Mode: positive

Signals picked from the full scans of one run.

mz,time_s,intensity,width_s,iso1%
104.070,51,9.5e1,2,-
118.089,52,9.1e1,3,-
252.978,52,3.8e1,4,-
116.049,53,6.9e1,3,-
360.160,56,4.3e1,4,-
512.112,57,3.8e1,3,-
141.021,57,9.7e1,5,-
837.156,58,9.9e1,5,-
247.043,58,5.3e1,4,-
396.034,58,5.2e1,4,-
861.142,58,4.6e1,3,-
157.019,58,3.9e1,5,-
461.204,59,5.7e1,4,-
111.042,61,1.3e1,4,-
499.101,62,1.0e1,4,-
134.045,62,2.3e1,3,-
102.051,63,8.1e0,4,-
501.008,64,2.9e1,3,-
286.945,65,1.7e1,6,-
432.992,65,1.0e1,6,-
348.078,66,1.0e1,4,-
277.027,66,4.7e1,3,-
205.952,66,2.2e1,10,-
102.061,67,7.4e0,4,-
572.051,68,1.8e1,4,-
130.054,69,3.1e1,5,-
111.035,69,1.4e1,5,-
434.031,69,5.7e0,3,-
141.962,70,4.6e1,4,-
102.055,70,1.0e1,3,-
421.978,70,7.1e0,4,-
142.021,71,7.1e0,3,-
298.969,72,8.1e0,4,-
150.091,72,1.7e1,4,-
403.964,73,1.4e1,3,-
357.920,73,1.2e1,3,-
102.058,73,8.3e0,8,-
141.964,74,6.2e1,5,-
169.011,74,3.4e1,4,-
111.029,74,1.4e1,5,-
104.101,74,1.4e1,3,-
119.055,75,1.1e1,4,-
111.042,75,1.3e1,5,-
130.967,76,2.4e1,5,-
347.949,77,1.2e1,4,-
543.125,78,1.2e1,4,-
125.019,78,7.1e0,3,-
114.971,80,9.5e0,3,-
130.965,81,2.7e1,4,-
341.079,81,1.0e1,4,-
141.963,81,8.4e1,21,-
329.939,81,1.6e1,5,-
158.012,81,1.0e1,7,-
130.971,82,3.4e1,5,-
114.990,82,7.1e0,4,-
111.025,83,1.8e1,4,-
129.044,83,1.0e1,5,-
158.967,83,6.2e1,15,-
130.055,83,1.6e1,5,-
330.068,83,1.4e1,3,-
133.033,84,5.8e1,3,-
101.050,85,1.1e1,9,-
189.033,85,6.1e0,5,-
251.074,86,5.5e1,5,-
104.054,86,2.3e1,3,-
113.965,86,1.5e1,6,-
314.962,87,1.4e1,5,-
141.012,87,2.1e1,5,-
125.031,89,3.8e1,6,-
289.982,89,8.1e0,3,-
461.969,90,3.8e1,5,-
463.982,90,9.8e0,6,-
213.961,90,7.1e0,5,-
113.026,90,5.2e1,6,-
125.025,90,3.6e1,8,-
544.060,90,9.0e0,3,-
123.059,91,1.7e1,3,-
148.052,91,1.6e1,4,-
118.083,91,1.1e1,7,-
462.981,91,3.0e1,3,-
119.056,91,7.1e0,4,-
185.004,92,1.7e1,5,-
147.097,92,6.5e0,7,-
174.114,93,3.0e0,3,-
157.017,93,5.0e1,3,-
189.045,93,8.1e0,6,-
263.944,94,1.8e1,6,-
229.154,95,3.9e1,6,-
247.029,95,7.1e0,3,-
114.983,95,2.0e1,4,-
127.035,96,3.3e0,3,-
158.966,98,8.2e1,11,-
130.972,98,3.5e1,4,-
332.163,98,8.8e0,3,-
157.999,98,8.1e0,3,-
150.077,98,6.4e0,3,-
188.087,100,1.2e1,4,-
113.964,100,1.7e1,5,-
228.016,101,8.9e0,4,-
228.965,102,4.6e1,4,-
